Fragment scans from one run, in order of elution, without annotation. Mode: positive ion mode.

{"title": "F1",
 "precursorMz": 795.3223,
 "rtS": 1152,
 "peak_mz": [351.233,160.106,760.573,705.357,706.343,467.307,391.214,793.492,233.181,256.984,447.305,657.334,119.116,481.800,225.153,121.102,355.265,643.065,661.119,150.075,302.268,759.561,115.078,147.117,392.248,701.855,131.089,671.893],
 "intensity": [100,99,82,81,75,74,67,66,65,65,62,62,61,61,60,59,59,56,56,55,55,55,53,53,52,52,51,51]}

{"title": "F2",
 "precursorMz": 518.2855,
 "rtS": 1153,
 "peak_mz": [353.258,499.261,202.088,482.276,500.281,354.254,473.268,501.307,221.210,213.100,209.085,357.140,516.269,445.283,148.043,344.127,233.075,136.109,356.133,238.099,483.279,325.259,457.296,226.175,381.273,259.051,368.144,239.126],
 "intensity": [100,31,31,26,21,20,17,15,14,14,13,11,11,10,10,10,10,10,10,9,9,9,8,8,8,7,7,7]}

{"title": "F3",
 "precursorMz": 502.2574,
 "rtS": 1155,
 "peak_mz": [356.138,328.142,357.142,223.084,224.091,329.148,225.099,338.130,272.094,466.247,235.081,358.145,313.090,313.129],
 "intensity": [100,28,19,12,9,6,4,3,3,3,3,2,2,2]}

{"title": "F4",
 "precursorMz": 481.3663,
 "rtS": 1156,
 "peak_mz": [463.367,339.243,136.110,464.370,479.260,325.230,340.246,137.114,223.059,282.050,299.068,367.274,268.206,478.263,240.233,353.273,435.376,435.193,341.243,227.036,311.243,350.243,97.087,416.188,97.065,192.171,293.179,211.119],
 "intensity": [100,80,31,28,24,24,22,22,20,18,16,15,14,14,14,13,12,12,11,11,10,10,10,10,9,9,9,8]}

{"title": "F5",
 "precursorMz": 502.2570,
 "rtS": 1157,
 "peak_mz": [356.138,357.141,328.142,223.091,329.145,224.095,461.278,466.237,299.119,485.306,281.088,328.250,311.139,312.148,337.226,235.082,328.103,197.070,330.153,425.070,311.115,303.106,195.090,327.105,455.210,263.069,285.100,458.197],
 "intensity": [100,24,18,10,9,9,5,5,5,5,4,4,4,4,4,4,4,3,3,3,3,3,3,3,3,3,3,3]}

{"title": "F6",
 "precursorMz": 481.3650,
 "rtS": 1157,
 "peak_mz": [463.368,339.241,136.111,207.033,464.367,479.251,325.226,434.194,353.262,97.089,240.230,223.063,193.184,340.249,281.053,207.194,244.161,325.266,465.373,246.189,478.258,172.181,379.272,435.372,225.038,148.070,166.083,436.364],
 "intensity": [100,77,24,24,23,19,19,17,15,14,14,13,12,12,11,10,10,9,9,8,8,7,7,7,7,6,6,6]}

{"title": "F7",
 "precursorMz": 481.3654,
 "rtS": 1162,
 "peak_mz": [339.241,463.370,136.109,464.373,340.243,325.226,353.256,246.182,207.194,206.191,208.203,434.202,241.128,162.092,225.046,178.158,223.061,221.214,192.173,97.085,110.093,218.188,232.164,238.121,350.236,479.266,435.383,326.223],
 "intensity": [100,96,42,26,25,20,20,19,17,17,11,9,8,7,7,6,6,6,5,5,5,5,5,5,5,4,4,4]}

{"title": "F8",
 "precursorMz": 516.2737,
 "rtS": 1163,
 "peak_mz": [356.137,328.142,357.140,224.093,223.085,358.143,480.269,329.152,499.262,202.084,225.105,500.255,301.100,351.241,339.120,213.103,281.093,327.103,312.099,353.254],
 "intensity": [100,23,15,11,10,5,5,4,4,4,4,3,3,3,3,2,2,2,2,2]}

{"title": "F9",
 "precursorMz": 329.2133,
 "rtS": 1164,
 "peak_mz": [311.208,179.161,136.108,218.150,312.212,155.083,218.187,135.100,283.213,219.140,147.053,133.029,147.106,143.053,271.185,239.108,277.097,189.085,211.205,124.075,175.083,152.067,246.200,213.071,265.084,283.166,150.087,110.094],
 "intensity": [100,35,28,19,13,11,9,9,9,8,8,8,7,7,7,7,7,7,6,6,6,6,6,6,6,6,6,6]}

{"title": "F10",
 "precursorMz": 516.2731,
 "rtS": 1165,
 "peak_mz": [356.137,357.139,328.144,223.082,224.091,329.142,328.104,358.139,273.101,272.107,285.109,499.267,272.075,500.262,285.090,310.124,327.107,225.100,473.274,481.256,353.247,202.082,263.073,480.285,213.097,301.107,339.100,356.200],
 "intensity": [100,28,25,10,9,7,5,5,4,4,4,3,3,3,3,3,3,3,3,2,2,2,2,2,2,2,2,2]}

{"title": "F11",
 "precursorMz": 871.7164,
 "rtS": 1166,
 "peak_mz": [615.487,321.240,835.555,616.505,818.555,583.280,577.518,837.565,584.266,551.502,175.138,869.704,581.279,393.258,505.337,553.516,559.431,836.551,337.267,574.503,281.242,539.244,328.977,694.939,339.245,576.501,594.545,771.511],
 "intensity": [100,98,82,77,56,52,51,50,48,41,40,38,37,37,37,34,34,34,34,33,33,32,31,30,29,29,29,28]}

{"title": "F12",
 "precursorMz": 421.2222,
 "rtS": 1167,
 "peak_mz": [321.142,146.982,221.051,381.281,382.289,336.228,337.227,203.036,378.233,147.117,403.278,250.210,339.240,419.212,419.314,216.108,225.159,198.990,322.142,146.950,124.087,357.167,256.115,152.087,163.144,375.302,198.129,234.107],
 "intensity": [100,38,29,25,22,17,12,12,12,11,10,10,10,10,10,9,9,9,9,9,9,8,8,8,8,8,8,7]}

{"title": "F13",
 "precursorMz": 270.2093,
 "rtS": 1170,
 "peak_mz": [225.157,168.102,167.118,226.138,140.106,207.149,226.162,169.102,141.112,126.087,155.075,179.115,110.096,254.135,124.107,157.048,225.119,227.142,112.075,127.096,250.183,141.088,210.116,252.266,189.102,197.086,123.097,192.980],
 "intensity": [100,56,26,22,19,19,13,10,9,7,7,6,6,6,6,6,6,5,5,5,5,4,4,4,4,4,4,4]}

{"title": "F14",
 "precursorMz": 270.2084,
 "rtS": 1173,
 "peak_mz": [225.157,168.101,226.139,140.104,169.084,112.076,207.145,224.124,167.115,169.104,126.089,154.084,150.091,145.098,100.075,125.079,255.244,141.077,229.997,208.131,182.080,213.141,174.086,166.817,169.063,136.101,253.268,127.091],
 "intensity": [100,66,18,17,16,10,8,8,8,7,7,6,5,5,5,4,4,3,3,3,3,3,3,3,3,3,3,3]}

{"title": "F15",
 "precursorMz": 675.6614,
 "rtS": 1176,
 "peak_mz": [338.339,321.314,339.346,303.299,673.440,322.321,97.101,149.132,304.309,135.114,111.078,100.074,136.065,212.201,167.143,121.097,237.217,114.087,254.253,139.108,296.334,125.094,186.119,155.134,175.114,136.119,196.133,133.088],
 "intensity": [100,29,20,14,10,8,7,6,6,6,5,5,5,5,4,4,4,4,4,4,4,4,4,4,4,4,3,3]}

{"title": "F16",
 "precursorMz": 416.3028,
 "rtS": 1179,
 "peak_mz": [120.078,381.286,166.083,382.283,336.230,112.073,126.089,135.112,399.244,167.083,279.121,121.082,380.220,235.145,137.063,119.083,369.267,113.090,205.125,164.079,192.168,166.130,206.111,242.125,140.066,291.163,353.249,165.075],
 "intensity": [100,69,35,20,20,11,10,9,9,8,8,7,7,7,6,6,6,6,6,6,6,6,6,5,5,5,5,5]}

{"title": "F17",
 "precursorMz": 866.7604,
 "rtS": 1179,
 "peak_mz": [593.513,554.007,551.502,575.499,552.505,313.275,594.518,451.381,576.502,836.577,239.239,555.016,556.018,233.167,353.252,103.078,123.117,505.347,835.565,467.372,591.354,263.238,468.383,166.086,246.230,577.517,583.282,595.523],
 "intensity": [100,87,83,63,36,27,26,25,20,16,15,13,13,12,12,11,11,11,10,10,9,9,9,9,9,9,9,9]}

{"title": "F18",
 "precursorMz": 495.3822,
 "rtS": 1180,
 "peak_mz": [353.256,477.384,339.241,136.110,478.386,354.260,221.211,340.244,260.197,246.179,206.190,207.197,365.259,351.239,220.205,150.093,261.203,208.203,449.377,366.314,150.127,239.115,479.391,178.157,111.105,97.088,148.074,137.114],
 "intensity": [100,100,71,31,31,20,17,15,14,10,9,8,8,7,7,7,6,6,6,5,5,5,5,5,4,4,4,4]}

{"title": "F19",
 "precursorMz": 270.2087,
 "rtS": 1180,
 "peak_mz": [225.157,168.099,226.161,98.058,207.151,167.118,226.139,140.109,126.089,169.083,150.089,224.123,124.110,254.252,212.985,124.070,169.046,179.114,177.120,97.092,238.107,120.059,123.092,163.123,166.108,139.123,225.119,240.061],
 "intensity": [100,53,24,20,19,18,13,13,10,9,8,8,6,5,4,4,4,4,4,4,4,4,3,3,3,3,3,3]}

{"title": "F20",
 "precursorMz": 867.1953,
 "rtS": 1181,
 "peak_mz": [551.505,593.515,554.003,575.502,576.510,239.236,594.513,552.514,451.380,263.241,313.278,615.497,467.369,281.240,337.271,339.243,95.082,203.122,555.017,835.552,577.518,553.517,577.494,168.108,554.357,165.162,121.098,149.130],
 "intensity": [100,86,61,61,38,37,36,36,30,26,24,17,16,16,14,12,12,12,12,12,11,11,11,11,10,10,10,10]}

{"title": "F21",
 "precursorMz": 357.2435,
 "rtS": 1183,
 "peak_mz": [339.243,136.119,246.186,340.254,207.196,97.073,311.244,218.187,219.174,148.076,162.099,241.127,310.195,153.147,210.221,110.094,115.056,264.196,114.086,181.086,110.110,150.130,176.096,313.209,338.348,208.203,149.063,164.145],
 "intensity": [100,32,22,21,12,11,9,8,8,7,7,6,6,6,6,5,5,5,5,5,5,5,5,5,5,5,5,4]}

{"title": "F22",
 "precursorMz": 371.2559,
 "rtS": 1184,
 "peak_mz": [353.259,136.111,224.239,354.263,260.198,325.262,149.079,371.256,221.217,352.013,178.156,97.089,225.234,219.219,223.226,150.123,127.094,369.312,289.148,207.188,252.186,299.066,210.990,96.050,140.068,267.988,130.066,147.011],
 "intensity": [100,36,29,29,25,11,10,10,10,9,8,8,7,7,7,7,7,7,7,6,6,6,6,6,6,6,6,6]}

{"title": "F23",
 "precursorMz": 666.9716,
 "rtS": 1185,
 "peak_mz": [173.153,115.110,175.130,231.197,233.172,185.133,289.242,487.327,117.088,505.335,174.153,429.279,460.276,372.245,353.271,370.242,177.124,622.424,389.250,243.172,443.294,349.250,239.145,387.253,283.270,355.068,168.104,659.082],
 "intensity": [100,57,46,37,35,34,32,31,28,26,26,24,21,19,19,18,17,17,17,17,16,15,15,15,15,15,14,14]}

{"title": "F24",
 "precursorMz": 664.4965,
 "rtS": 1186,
 "peak_mz": [173.153,233.174,289.241,117.085,231.196,389.249,460.284,662.529,429.283,427.292,369.264,380.251,175.134,622.027,379.223,174.154,388.270,185.130,621.426,641.426,662.478,551.340,277.219,153.097,365.216,633.354,291.211,292.215],
 "intensity": [100,28,22,22,19,19,17,16,16,15,14,13,13,13,11,11,11,11,11,10,10,10,10,10,10,10,9,8]}

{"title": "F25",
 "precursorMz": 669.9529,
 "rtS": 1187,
 "peak_mz": [173.152,214.152,231.189,115.112,667.491,117.092,254.173,353.263,371.250,146.090,659.468,667.431,175.125,668.208,668.444,365.219,395.261,667.180,292.223,355.242,311.210,233.166,563.377,289.238,505.322,185.130,666.983,166.087],
 "intensity": [100,36,36,36,22,21,19,17,16,16,16,16,15,14,14,13,13,13,13,13,12,12,12,11,11,11,11,11]}

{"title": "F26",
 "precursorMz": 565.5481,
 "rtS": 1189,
 "peak_mz": [310.308,282.277,311.310,309.325,283.280,299.305,281.298,563.380,327.336,328.342,325.225,562.551,565.549,340.242,353.252,244.089,563.436,545.431,284.285,162.049,420.310,136.111,125.060,289.197,193.079,143.146,323.253,164.058],
 "intensity": [100,80,21,19,18,11,11,9,8,7,4,4,4,4,4,4,4,3,3,3,3,3,3,3,3,3,3,3]}

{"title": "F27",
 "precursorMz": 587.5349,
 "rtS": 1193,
 "peak_mz": [558.009,295.225,313.250,283.291,333.049,235.162,563.395,269.142,289.154,504.261,210.148,466.311,255.010,415.164,327.078,311.194,343.224,222.068,571.368,123.118,319.260,243.074,413.220,233.173,584.275,267.104,527.064,125.093],
 "intensity": [100,76,56,50,47,47,46,44,42,41,40,40,38,35,35,34,34,33,33,33,33,33,32,31,31,30,30,30]}

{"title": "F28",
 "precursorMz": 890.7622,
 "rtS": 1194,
 "peak_mz": [890.774,889.106,322.267,577.515,888.618,593.500,619.527,679.454,117.091,887.749,146.092,578.538,737.519,139.076,576.506,175.126,593.536,176.070,855.634,131.090,142.157,652.549,354.210,441.935,231.150,263.224,551.511,340.248],
 "intensity": [100,22,20,19,18,16,16,14,14,13,12,11,11,10,10,9,9,9,9,9,9,9,8,8,8,8,8,8]}

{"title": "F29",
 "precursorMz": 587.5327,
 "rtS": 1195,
 "peak_mz": [322.310,305.233,184.095,475.988,248.035,308.214,355.267,333.229,186.072,585.477,185.125,569.434,447.282,558.019,585.698,295.202,389.242,173.004,238.155,349.190,199.044,522.351,584.361,225.189,340.022,501.259,410.275,354.222],
 "intensity": [100,86,70,69,67,64,61,61,59,56,56,56,53,53,53,52,52,51,51,51,49,48,48,48,47,47,46,46]}

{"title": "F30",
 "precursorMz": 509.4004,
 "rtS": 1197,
 "peak_mz": [353.255,491.402,339.245,354.265,136.111,325.224,492.395,507.377,393.254,340.242,449.269,97.089,293.189,379.275,438.227,419.197,464.405,260.203,292.194,507.312,182.976,220.197,312.721,216.089,375.239,413.249,410.287,103.122],
 "intensity": [100,82,35,28,25,22,21,12,12,12,12,11,11,11,11,11,10,10,10,9,9,9,9,8,8,8,8,8]}

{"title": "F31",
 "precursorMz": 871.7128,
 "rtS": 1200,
 "peak_mz": [321.240,615.494,616.495,617.495,868.253,867.918,551.492,552.501,868.605,322.250,869.694,573.496,868.582,131.082,594.516,313.276,574.486,867.580,95.051,593.508,409.250,175.125,461.278,177.111,239.233,575.511,588.501,595.504],
 "intensity": [100,58,51,38,37,36,24,20,19,19,17,16,15,15,14,14,14,14,13,12,11,11,11,10,10,10,10,10]}

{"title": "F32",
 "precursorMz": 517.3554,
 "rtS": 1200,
 "peak_mz": [515.359,499.263,185.086,254.822,148.121,356.137,223.092,156.980,326.962,327.167,206.012,335.244,445.310,414.297,135.106,185.113,239.082,241.050,95.089,134.020,281.038,196.859,132.987,273.079,367.304,313.149,235.168,416.460],
 "intensity": [100,53,16,14,13,13,12,12,11,11,10,10,10,10,10,10,10,10,10,10,10,9,9,9,9,9,9,9]}

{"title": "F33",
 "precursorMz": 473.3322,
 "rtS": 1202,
 "peak_mz": [471.329,297.189,429.313,256.257,109.101,168.109,354.815,181.090,232.036,430.229,119.080,434.999,107.047,206.884,193.170,248.190,456.407,412.318,414.231,455.377,193.084,413.257],
 "intensity": [100,27,26,22,22,21,20,20,20,19,18,18,17,16,16,15,15,15,15,14,14,14]}

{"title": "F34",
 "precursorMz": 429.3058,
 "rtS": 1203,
 "peak_mz": [427.297,298.163,382.228,299.163,293.136,112.093,132.989,165.088,195.093,426.399,146.998,353.159,151.145,325.324,411.445,291.147,135.026,383.203,227.102,142.079,157.115,104.126,132.009,149.079,387.192,382.300,318.125],
 "intensity": [100,65,46,36,20,16,16,16,16,15,14,14,13,13,13,13,12,12,12,12,11,11,11,11,11,11,10]}

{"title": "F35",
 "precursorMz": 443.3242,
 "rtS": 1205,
 "peak_mz": [396.250,441.315,382.227,312.174,416.295,426.367,117.986,345.290,269.889,153.004,181.090,301.139,197.175,221.111,271.191,251.026,395.328,123.981,230.086,249.148,315.183,380.208,198.860,246.992,387.205,236.094,400.244,313.090],
 "intensity": [100,68,43,39,30,29,28,28,27,26,25,25,24,24,24,23,22,21,21,21,21,20,20,20,20,19,19,19]}

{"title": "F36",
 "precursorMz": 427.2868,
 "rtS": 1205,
 "peak_mz": [298.165,382.230,409.277,185.111,381.287,383.235,183.128,303.064,365.254,357.265,425.214,309.179,410.285,128.957,180.976,149.019,383.274,108.089,424.235,137.007,246.111,213.120,353.248,113.095,157.027,251.114,351.120,325.220],
 "intensity": [100,33,27,22,21,18,18,17,17,17,16,15,15,14,14,13,13,13,13,13,13,12,12,12,12,12,12,12]}

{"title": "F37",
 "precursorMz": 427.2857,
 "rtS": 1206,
 "peak_mz": [298.165,382.236,167.104,210.143,195.100,425.201,382.271,247.136,125.110,365.219,301.169,425.256,309.321,409.259,155.022,383.226,136.060,292.185,326.666,364.218,365.261,337.219,196.974,299.166,365.185,425.289,311.286,291.116],
 "intensity": [100,61,42,25,24,20,20,19,18,18,18,18,17,17,17,17,16,16,16,16,15,14,14,14,14,14,13,13]}

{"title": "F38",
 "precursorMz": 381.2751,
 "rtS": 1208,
 "peak_mz": [336.228,291.169,234.111,279.165,236.125,126.089,178.079,337.241,379.204,235.111,180.104,182.120,112.076,133.102,165.074,131.005,279.782,322.205,133.087,379.307,168.097,122.101,178.113,292.171,136.057,250.150,225.161,149.052],
 "intensity": [100,62,31,25,20,20,16,15,14,13,12,9,9,8,8,8,8,8,8,7,7,7,7,7,7,7,7,7]}

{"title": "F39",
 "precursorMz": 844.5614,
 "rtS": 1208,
 "peak_mz": [186.119,117.091,841.939,841.392,233.178,842.551,823.561,842.102,841.527,175.026,303.069,389.249,842.222,650.411,841.582,577.313,292.212,545.368,251.027,446.289,255.112,424.144,582.088,842.721,157.095,716.692,766.971,330.198],
 "intensity": [100,53,52,50,46,45,43,40,39,39,36,36,35,34,34,32,32,32,31,30,30,29,29,28,28,28,27,27]}

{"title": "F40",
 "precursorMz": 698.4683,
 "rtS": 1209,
 "peak_mz": [631.267,173.149,696.471,438.286,351.720,696.737,186.116,115.080,312.194,506.352,505.319,191.128,144.072,672.786,216.918,435.294,678.453,696.577,133.075,679.226,673.771,678.693,353.256,124.081,301.886,186.975,628.445,178.092],
 "intensity": [100,89,88,83,74,73,59,56,56,56,54,53,52,52,49,46,46,46,44,44,43,43,42,41,40,39,39,38]}

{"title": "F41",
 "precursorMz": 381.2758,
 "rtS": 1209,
 "peak_mz": [336.226,234.112,291.175,279.167,178.122,206.117,337.236,180.104,308.200,292.169,112.071,322.207,225.150,236.131,126.061,193.124,294.191,263.134,178.086,338.222,324.189,379.224,157.095,132.986,252.126,269.221,168.098,379.199],
 "intensity": [100,40,37,27,19,16,15,13,11,11,11,10,10,9,9,8,8,7,7,7,7,7,7,7,7,7,6,6]}

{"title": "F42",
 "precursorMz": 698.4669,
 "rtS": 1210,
 "peak_mz": [678.699,438.287,696.729,273.187,173.151,696.188,300.967,273.158,678.089,218.927,558.695,696.771,409.270,603.903,226.954,469.286,595.397,423.117,479.255,214.169,629.259,117.099,157.102,695.721,177.106,290.927,679.466,447.285],
 "intensity": [100,97,75,66,64,61,60,59,58,56,55,53,51,50,50,49,49,48,48,47,46,46,45,45,45,45,45,43]}

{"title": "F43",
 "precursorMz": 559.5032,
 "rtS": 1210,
 "peak_mz": [226.948,353.259,216.920,251.032,131.004,218.921,539.398,354.263,377.235,228.954,281.066,431.182,412.387,516.314,232.990,282.249,360.208,158.960,361.105,260.201,163.000,270.992,312.255,261.211,515.327,161.135,319.214,368.237],
 "intensity": [100,75,66,52,40,32,28,27,25,22,22,22,21,21,20,20,19,19,19,19,18,18,18,18,17,17,17,17]}

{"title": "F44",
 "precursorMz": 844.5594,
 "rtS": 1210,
 "peak_mz": [117.089,824.225,467.808,186.130,232.127,253.033,233.187,840.980,842.093,758.466,257.831,231.136,752.083,809.578,517.344,841.941,389.306,438.278,568.963,842.699,463.366,295.168,350.216,208.884,588.379,823.881,367.267,115.073],
 "intensity": [100,67,60,60,59,59,58,58,56,53,51,48,48,47,46,46,46,45,45,44,43,42,42,41,41,41,40,40]}

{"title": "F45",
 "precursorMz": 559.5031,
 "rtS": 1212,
 "peak_mz": [226.946,216.923,158.962,218.917,353.259,499.247,517.295,251.031,183.061,554.872,557.428,378.235,97.080,270.982,266.132,312.220,427.065,296.983,189.017,289.189,557.366,164.998,386.842,132.078,293.206,331.005,482.369,273.131],
 "intensity": [100,94,85,84,73,47,44,41,32,28,27,26,26,25,24,24,24,23,23,22,22,22,21,21,21,21,21,20]}

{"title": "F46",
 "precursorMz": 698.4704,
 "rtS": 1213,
 "peak_mz": [226.952,173.150,696.730,158.962,216.919,487.338,630.259,663.675,696.444,371.104,679.464,679.198,696.506,583.882,681.476,377.238,418.878,371.249,505.317,117.093,330.751,519.265,519.665,251.022,696.388,601.366,629.259,273.172],
 "intensity": [100,67,60,48,47,44,41,40,33,30,29,27,26,26,26,25,25,25,24,24,24,24,24,23,23,23,23,22]}

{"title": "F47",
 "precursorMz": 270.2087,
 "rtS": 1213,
 "peak_mz": [225.157,168.100,226.142,167.114,140.105,98.059,207.149,179.116,112.075,169.086,122.096,115.059,224.130,151.085,193.133,109.083,208.154,254.119,194.113,149.101,141.104,133.072,199.092,169.048],
 "intensity": [100,23,17,16,15,13,12,9,9,8,7,6,5,4,4,4,4,4,3,3,3,3,3,3]}

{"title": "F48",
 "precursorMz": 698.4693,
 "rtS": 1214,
 "peak_mz": [226.947,696.740,696.471,362.923,251.038,173.153,631.259,629.251,630.253,158.961,313.198,162.063,390.259,447.287,679.204,695.455,696.934,117.091,487.309,554.348,429.316,555.390,175.132,354.899,143.121,312.295,628.235,355.061],
 "intensity": [100,56,50,39,35,28,26,25,23,22,21,20,20,19,19,19,19,19,19,19,18,17,17,16,16,16,16,16]}

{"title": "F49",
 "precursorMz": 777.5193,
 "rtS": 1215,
 "peak_mz": [759.552,757.772,761.573,758.254,776.013,381.259,186.127,775.855,274.994,455.290,679.779,760.558,756.829,761.473,226.953,621.427,775.576,751.478,177.115,775.226,233.171,560.874,357.223,378.937,273.190,483.290,215.142,407.149],
 "intensity": [100,88,51,49,49,47,46,44,43,43,42,42,41,41,41,41,37,36,35,35,35,34,34,33,33,33,33,33]}

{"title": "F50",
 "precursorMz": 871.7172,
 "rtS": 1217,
 "peak_mz": [321.239,615.490,226.953,867.579,216.920,574.487,616.499,551.504,158.959,867.908,869.722,868.582,394.881,868.909,322.239,868.257,617.491,800.548,362.925,801.590,799.542,836.553,613.478,552.509,200.947,251.036,377.246,430.908],
 "intensity": [100,78,34,24,21,21,18,15,15,15,14,14,14,13,12,11,11,11,11,10,10,9,9,9,9,8,8,8]}

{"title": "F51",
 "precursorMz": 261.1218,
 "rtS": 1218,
 "peak_mz": [160.104,149.117,184.091,177.109,149.101,176.125,170.114,185.042,259.212,123.051],
 "intensity": [100,66,61,61,58,58,50,50,49,48]}

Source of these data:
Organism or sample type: Pseudoalteromonas sp. with Aspergillus fumigatus
Acquired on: maXis
Strain: CO133X
Extract: ethyl acetate
Treatment: co-culture with Aspergillus fumigatus
Medium: M1 agar
Study: Pseudoalteromonas sp. genome mining.
Tags: Pseudoalteromonas PKS NRPS
Accession: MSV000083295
